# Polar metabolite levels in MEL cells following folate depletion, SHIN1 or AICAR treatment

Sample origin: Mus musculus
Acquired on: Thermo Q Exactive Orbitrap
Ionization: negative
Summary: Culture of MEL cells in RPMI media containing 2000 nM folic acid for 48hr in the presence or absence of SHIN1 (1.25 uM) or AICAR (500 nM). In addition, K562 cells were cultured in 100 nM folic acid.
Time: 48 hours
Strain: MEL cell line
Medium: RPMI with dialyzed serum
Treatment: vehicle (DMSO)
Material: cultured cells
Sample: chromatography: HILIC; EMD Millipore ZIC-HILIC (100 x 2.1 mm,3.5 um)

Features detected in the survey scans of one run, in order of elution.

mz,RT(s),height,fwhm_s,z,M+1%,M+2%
349.088,436,1.8e5,11,-,-,-
287.052,436,1.7e5,14,-,-,-
246.061,436,1.7e5,16,-,-,-
121.082,436,1.1e5,9,-,-,-
512.088,436,9.1e4,5,-,-,-
74.025,439,8.6e5,9,-,-,-
83.014,439,8.5e5,11,-,-,-
200.020,439,8.3e5,11,-,-,-
263.040,439,8.0e5,11,-,-,-
218.030,439,7.7e5,14,-,-,-
364.051,439,7.6e5,9,1,23,-
219.014,439,7.6e5,11,-,-,-
117.019,439,7.4e5,23,-,-,-
293.051,439,7.2e5,14,-,-,-
250.020,439,6.1e5,11,-,-,-
334.041,439,6.1e5,9,-,-,-
125.996,439,5.9e5,11,-,-,-
202.035,439,5.2e5,9,-,-,-
101.005,439,4.7e5,9,-,-,-
407.063,439,4.6e5,9,-,-,-
259.009,439,4.6e5,11,-,-,-
142.014,439,4.5e5,14,-,-,-
344.062,439,4.0e5,11,-,-,-
236.041,439,3.9e5,9,-,-,-
227.000,439,3.9e5,9,-,-,-
350.109,439,3.8e5,9,-,-,-
290.051,439,3.7e5,11,-,-,-
156.030,439,3.7e5,14,-,-,-
193.035,439,3.7e5,14,-,-,-
306.051,439,3.6e5,9,-,-,-
170.009,439,3.4e5,9,-,-,-
435.058,439,3.3e5,7,-,-,-
361.042,439,3.3e5,11,-,-,-
161.045,439,3.0e5,9,-,-,-
327.036,439,2.9e5,9,-,-,-
131.035,439,2.9e5,11,-,-,-
251.041,439,2.9e5,9,-,-,-
199.024,439,2.8e5,11,-,-,-
203.067,439,2.8e5,9,-,-,-
204.015,439,2.7e5,9,-,-,-
333.046,439,2.6e5,14,-,-,-
126.019,439,2.5e5,11,-,-,-
192.051,439,2.4e5,9,-,-,-
184.025,439,2.4e5,9,-,-,-
232.046,439,2.4e5,14,-,-,-
331.030,439,2.4e5,9,-,-,-
201.004,439,2.4e5,14,-,-,-
139.015,439,2.2e5,11,-,-,-
332.062,439,2.2e5,14,-,-,-
264.072,439,2.1e5,14,-,-,-
204.051,439,2.0e5,9,-,-,-
292.067,439,2.0e5,16,-,-,-
285.025,439,1.9e5,9,-,-,-
180.975,439,1.8e5,11,-,-,-
339.056,439,1.7e5,14,-,-,-
189.040,439,1.6e5,11,-,-,-
347.043,439,1.6e5,9,-,-,-
249.061,439,1.6e5,9,-,-,-
359.073,439,1.5e5,11,-,-,-
271.057,439,1.5e5,11,-,-,-
278.051,439,1.4e5,14,-,-,-
360.057,439,1.4e5,9,-,-,-
262.056,439,1.3e5,18,-,-,-
100.988,439,1.2e5,18,-,-,-
288.035,439,1.2e5,14,-,-,-
205.046,439,1.2e5,14,-,-,-
127.999,439,1.1e5,23,-,-,-
319.077,439,8.6e4,9,-,-,-
351.057,441,9.2e5,9,-,-,-
101.024,441,9.0e5,16,-,-,-
189.003,441,8.2e5,11,-,-,-
322.041,441,7.8e5,9,-,-,-
148.985,441,7.6e5,11,-,-,-
349.041,441,6.8e5,11,-,-,-
76.012,441,6.8e5,11,-,-,-
128.983,441,6.6e5,21,-,-,-
245.030,441,6.3e5,14,-,-,-
393.048,441,5.1e5,9,-,-,-
139.999,441,5.0e5,14,-,-,-
171.041,441,5.0e5,11,-,-,-
71.014,441,4.2e5,18,-,-,-
291.035,441,4.0e5,14,-,-,-
346.022,441,3.9e5,9,-,-,-
86.001,441,3.8e5,9,-,-,-
112.051,441,3.5e5,9,-,-,-
238.020,441,3.2e5,11,-,-,-
160.025,441,3.1e5,23,-,-,-
361.033,441,2.9e5,9,-,-,-
243.014,441,2.6e5,14,-,-,-
113.024,441,2.5e5,21,-,-,-
231.062,441,2.3e5,14,-,-,-
360.037,441,2.1e5,9,-,-,-
155.046,441,2.1e5,14,-,-,-
429.078,441,1.7e5,7,-,-,-
256.046,441,1.6e5,9,-,-,-
317.051,441,1.6e5,14,-,-,-
348.038,441,1.6e5,9,-,-,-
374.073,441,1.6e5,14,-,-,-
321.046,441,1.5e5,9,-,-,-
248.077,441,1.5e5,9,-,-,-
359.042,441,1.4e5,11,-,-,-
73.029,441,1.3e5,9,-,-,-
275.021,443,8.9e5,9,-,-,-
329.062,443,8.0e5,14,-,-,-
387.037,443,6.5e5,11,-,-,-
112.988,443,6.4e5,9,-,-,-
334.022,443,5.3e5,9,-,-,-
423.058,443,5.0e5,11,-,-,-
116.983,443,4.9e5,11,-,-,-
221.066,443,4.7e5,14,-,-,-
231.014,443,4.5e5,16,-,-,-
323.061,443,3.9e5,16,-,-,-
173.057,443,3.5e5,9,-,-,-
116.035,443,3.1e5,18,-,-,-
303.035,443,3.0e5,11,-,-,-
162.040,443,2.5e5,16,-,-,-
262.028,443,2.5e5,18,-,-,-
198.040,443,2.4e5,14,-,-,-
217.015,443,2.2e5,16,-,-,-
272.040,443,1.9e5,23,-,-,-
187.097,443,1.7e5,11,-,-,-
271.007,443,1.7e5,11,-,-,-
422.062,443,1.6e5,7,-,-,-
242.030,443,1.6e5,16,-,-,-
244.046,443,1.5e5,18,-,-,-
273.024,443,1.2e5,11,-,-,-
168.030,443,1.2e5,16,-,-,-
112.040,443,1.1e5,14,-,-,-
307.030,443,1.1e5,11,-,-,-
100.012,443,8.2e4,11,-,-,-
436.053,443,8.1e4,9,-,-,-
504.079,444,1.2e5,9,1,13,-
283.057,446,9.0e5,23,1,12,-
367.052,446,7.6e5,11,-,-,-
361.022,446,6.9e5,11,-,-,-
353.047,446,5.8e5,9,-,-,-
333.026,446,3.2e5,11,-,-,-
105.038,446,2.3e5,9,-,-,-
274.025,446,1.9e5,11,-,-,-
198.002,446,1.4e5,11,-,-,-
179.056,446,1.3e5,48,-,-,-
360.025,446,1.2e5,9,-,-,-
353.036,446,1.2e5,14,-,-,-
85.029,448,6.4e5,21,-,-,-
315.016,448,5.0e5,9,-,-,-
345.027,448,4.7e5,16,-,-,-
113.996,448,4.1e5,9,-,-,-
388.052,448,3.7e5,11,1,23,-
335.042,448,3.3e5,11,-,-,-
141.030,448,3.1e5,16,-,-,-
363.037,448,2.5e5,14,-,-,-
348.025,448,2.5e5,9,-,-,-
368.046,448,2.0e5,9,-,-,-
379.032,448,1.8e5,9,-,-,-
123.902,448,1.6e5,23,-,-,-
409.042,448,1.2e5,11,-,-,-
126.905,448,9.1e4,9,-,-,-
289.020,450,6.4e5,27,-,-,-
99.020,450,5.1e5,11,-,-,-
372.970,450,4.7e5,9,-,-,-
294.993,450,4.6e5,11,-,-,-
405.048,450,4.1e5,9,-,-,-
397.062,450,2.9e5,9,-,-,-
374.054,450,2.1e5,9,-,-,-
406.042,450,1.8e5,14,-,-,-
305.051,450,1.8e5,23,-,-,-
191.028,450,1.6e5,9,-,-,-
461.074,450,1.4e5,9,-,-,-
98.025,450,1.4e5,21,-,-,-
410.563,450,1.3e5,11,-,-,-
96.977,450,1.3e5,21,-,-,-
131.046,450,1.2e5,9,-,-,-
100.004,450,1.2e5,9,-,-,-
293.996,450,1.1e5,9,-,-,-
86.025,450,1.1e5,16,-,-,-
154.014,450,8.7e4,11,-,-,-
404.052,450,8.5e4,9,-,-,-
247.045,452,8.7e5,11,-,-,-
304.035,452,8.4e5,11,-,-,-
259.093,452,6.4e5,14,-,-,-
285.072,452,4.7e5,11,-,-,-
288.072,452,3.6e5,18,-,-,-
215.019,452,3.1e5,18,-,-,-
277.056,452,2.9e5,25,-,-,-
364.081,452,2.5e5,11,-,-,-
165.040,452,2.4e5,21,-,-,-
263.021,452,1.9e5,9,-,-,-
172.958,452,1.9e5,21,-,-,-
111.020,452,1.9e5,9,-,-,-
185.056,452,1.5e5,18,-,-,-
103.999,452,1.4e5,18,-,-,-
144.006,452,1.4e5,16,-,-,-
204.027,452,1.3e5,9,-,-,-
121.029,452,1.1e5,14,-,-,-
354.093,452,9.7e4,9,-,-,-
234.061,452,7.4e4,11,-,-,-
249.025,452,7.4e4,9,-,-,-
512.088,452,6.8e4,6,-,-,-
338.072,452,6.3e4,14,-,-,-
331.078,452,6.2e4,9,-,-,-
320.062,455,7.8e5,46,1,15,-
288.053,455,6.8e5,9,-,-,-
189.021,455,6.6e5,14,-,-,-
114.019,455,6.1e5,21,-,-,-
249.042,455,5.6e5,9,-,-,-
171.030,455,2.8e5,21,-,-,-
784.153,455,2.7e5,14,-,-,-
165.019,455,2.6e5,53,-,-,-
290.032,455,2.1e5,7,-,-,-
293.031,455,1.9e5,9,-,-,-
317.032,455,1.6e5,9,-,-,-
269.030,455,1.5e5,11,-,-,-
323.042,455,1.1e5,11,-,-,-
188.024,455,1.1e5,9,-,-,-
144.030,457,5.5e5,21,-,-,-
189.090,457,3.2e5,14,-,-,-
255.035,457,2.2e5,18,-,-,-
212.075,457,1.8e5,11,-,-,-
157.123,457,1.4e5,41,-,-,-
90.971,457,1.4e5,16,-,-,-
203.037,457,1.2e5,9,-,-,-
286.970,457,1.2e5,9,-,-,-
105.047,459,9.0e5,14,-,-,-
219.022,459,7.5e5,18,-,-,-
153.019,459,5.9e5,16,-,-,-
131.015,459,4.8e5,23,-,-,-
297.046,459,4.1e5,16,-,-,-
219.016,459,3.4e5,9,-,-,-
105.033,459,2.0e5,16,-,-,-
105.036,459,1.6e5,9,-,-,-
219.118,459,1.5e5,18,-,-,-
219.042,462,8.9e5,16,-,-,-
72.993,462,7.8e5,14,-,-,-
330.979,462,6.3e5,16,-,-,-
333.045,462,4.6e5,30,-,-,-
119.035,462,4.0e5,14,-,-,-
187.072,462,2.8e5,18,-,-,-
214.035,462,2.7e5,16,-,-,-
279.035,462,1.9e5,16,-,-,-
144.999,462,1.9e5,16,-,-,-
204.087,462,1.6e5,16,-,-,-
104.990,464,9.4e5,14,-,-,-
211.045,464,7.3e5,11,-,-,-
353.092,464,5.8e5,37,-,-,-
105.031,464,5.6e5,9,-,-,-
164.986,464,2.3e5,16,-,-,-
130.019,464,1.9e5,14,-,-,-
101.005,464,1.6e5,21,-,-,-
91.720,464,9.6e4,11,-,-,-
318.046,466,5.1e5,18,-,-,-
105.029,466,3.0e5,11,-,-,-
105.010,466,2.5e5,7,-,-,-
218.024,466,2.1e5,11,-,-,-
105.007,466,1.9e5,16,-,-,-
146.975,466,1.9e5,16,-,-,-
215.067,466,1.8e5,37,-,-,-
259.045,466,1.5e5,7,-,-,-
328.078,468,2.9e5,18,-,-,-
219.048,468,2.6e5,18,-,-,-
233.047,468,1.4e5,30,-,-,-
393.078,468,1.3e5,16,-,-,-
319.046,471,7.6e5,21,-,-,-
208.993,471,6.6e5,25,-,-,-
240.014,471,5.3e5,14,-,-,-
297.009,471,3.9e5,23,-,-,-
388.052,471,3.5e5,14,-,-,-
193.046,471,1.9e5,11,-,-,-
306.035,471,1.8e5,11,-,-,-
113.024,471,1.8e5,21,-,-,-
207.996,471,1.8e5,11,-,-,-
274.056,471,1.3e5,25,-,-,-
90.971,471,1.1e5,18,-,-,-
274.037,471,1.1e5,9,-,-,-
115.040,471,7.8e4,14,-,-,-
304.048,473,5.6e5,18,1,28,11
127.040,473,4.7e5,14,-,-,-
144.006,473,4.5e5,18,-,-,-
294.082,473,4.0e5,14,-,-,-
216.051,473,3.5e5,30,-,-,-
291.035,473,3.5e5,21,-,-,-
275.021,473,3.5e5,11,-,-,-
346.046,473,3.4e5,11,-,-,-
259.026,473,2.7e5,14,-,-,-
145.050,473,2.2e5,14,-,-,-
255.062,473,2.1e5,14,-,-,-
290.032,473,1.8e5,11,-,-,-
189.040,473,1.7e5,11,-,-,-
141.019,473,1.7e5,16,-,-,-
286.970,473,1.5e5,14,-,-,-
440.068,473,1.3e5,9,-,-,-
443.067,473,1.1e5,9,-,-,-
100.040,473,1.1e5,14,-,-,-
448.053,473,9.9e4,9,-,-,-
434.074,473,9.3e4,11,-,-,-
464.085,473,8.5e4,14,-,-,-
98.001,473,7.4e4,11,-,-,-
170.046,473,7.1e4,9,-,-,-
142.051,473,7.1e4,11,-,-,-
112.040,473,7.1e4,11,-,-,-
170.997,473,6.9e4,11,-,-,-
564.084,473,6.1e4,9,-,-,-
245.030,475,6.4e5,14,-,-,-
425.057,475,4.5e5,11,-,-,-
221.030,475,4.4e5,21,-,-,-
272.088,475,3.9e5,16,-,-,-
151.996,475,3.7e5,18,-,-,-
247.026,475,3.0e5,16,-,-,-
215.019,475,2.5e5,14,-,-,-
263.021,475,2.4e5,18,-,-,-
403.060,475,2.1e5,16,-,-,-
96.977,475,2.0e5,30,-,-,-
323.061,475,1.9e5,25,-,-,-
229.035,475,1.8e5,16,-,-,-
316.048,475,1.6e5,11,-,-,-
337.003,475,1.6e5,11,-,-,-
86.025,475,1.4e5,30,-,-,-
88.023,475,1.3e5,11,-,-,-
201.004,475,1.3e5,16,-,-,-
395.047,475,1.2e5,9,-,-,-
159.066,475,1.2e5,14,-,-,-
383.046,475,1.0e5,11,-,-,-
406.043,475,9.9e4,11,-,-,-
349.067,475,8.9e4,11,-,-,-
203.019,475,8.8e4,11,-,-,-
281.248,475,8.8e4,14,-,-,-
146.046,475,8.7e4,14,-,-,-
304.067,475,7.6e4,14,-,-,-
389.054,475,7.4e4,16,-,-,-
273.025,475,7.2e4,9,-,-,-
91.022,475,6.9e4,9,-,-,-
124.988,478,6.1e5,11,-,-,-
375.037,478,3.7e5,21,-,-,-
142.014,478,3.6e5,32,-,-,-
318.027,478,3.2e5,14,-,-,-
131.018,478,2.6e5,14,-,-,-
278.062,478,2.5e5,9,-,-,-
172.958,478,2.4e5,21,-,-,-
192.023,478,2.4e5,23,-,-,-
198.040,478,2.2e5,21,-,-,-
288.072,478,2.1e5,21,-,-,-
104.035,478,1.5e5,25,-,-,-
289.019,478,1.3e5,14,-,-,-
363.056,478,1.1e5,11,-,-,-
283.057,478,1.1e5,16,-,-,-
362.073,478,1.0e5,9,-,-,-
308.061,478,1.0e5,16,-,-,-
374.041,478,9.0e4,11,-,-,-
307.030,478,8.5e4,14,-,-,-
231.062,478,8.1e4,16,-,-,-
258.025,478,8.1e4,9,-,-,-
129.030,478,7.6e4,11,-,-,-
394.043,478,7.1e4,9,-,-,-
302.051,478,6.3e4,9,-,-,-
259.009,480,4.4e5,21,-,-,-
234.061,480,2.5e5,21,-,-,-
377.072,480,2.4e5,16,-,-,-
332.062,480,2.1e5,25,-,-,-
377.053,480,2.0e5,16,-,-,-
255.232,480,1.8e5,25,-,-,-
272.041,480,1.5e5,18,-,-,-
336.057,480,1.5e5,16,-,-,-
258.061,480,1.1e5,16,-,-,-
371.046,480,9.8e4,9,-,-,-
381.079,480,8.6e4,11,-,-,-
301.067,480,8.5e4,14,-,-,-
364.051,480,8.0e4,9,-,-,-
376.032,480,6.7e4,9,-,-,-
293.032,482,9.3e5,23,-,-,-
209.030,482,4.6e5,23,-,-,-
301.020,482,3.0e5,16,-,-,-
390.048,482,1.3e5,16,-,-,-
365.053,482,1.0e5,14,-,-,-
337.077,482,9.3e4,9,-,-,-
139.015,482,8.0e4,11,-,-,-
348.038,484,8.4e5,16,1,19,-
286.025,484,8.3e5,11,-,-,-
130.998,484,6.7e5,25,-,-,-
361.021,484,5.8e5,9,-,-,-
350.054,484,4.7e5,18,-,-,-
386.017,484,4.3e5,11,-,-,-
88.988,484,4.1e5,18,-,-,-
281.050,484,3.9e5,14,-,-,-
172.001,484,3.8e5,11,-,-,-
331.011,484,3.7e5,11,-,-,-
386.034,484,3.5e5,14,-,-,-
322.046,484,3.5e5,14,-,-,-
290.051,484,2.9e5,11,-,-,-
333.062,484,2.7e5,11,-,-,-
360.057,484,2.3e5,14,-,-,-
372.971,484,2.1e5,14,-,-,-
352.069,484,2.1e5,11,-,-,-
372.038,484,2.0e5,9,-,-,-
289.056,484,1.9e5,14,-,-,-
316.981,484,1.8e5,11,-,-,-
433.043,484,1.8e5,18,-,-,-
277.056,484,1.7e5,25,-,-,-
381.031,484,1.6e5,11,-,-,-
186.988,484,1.6e5,11,-,-,-
118.014,484,1.6e5,30,-,-,-
361.058,484,1.5e5,16,-,-,-
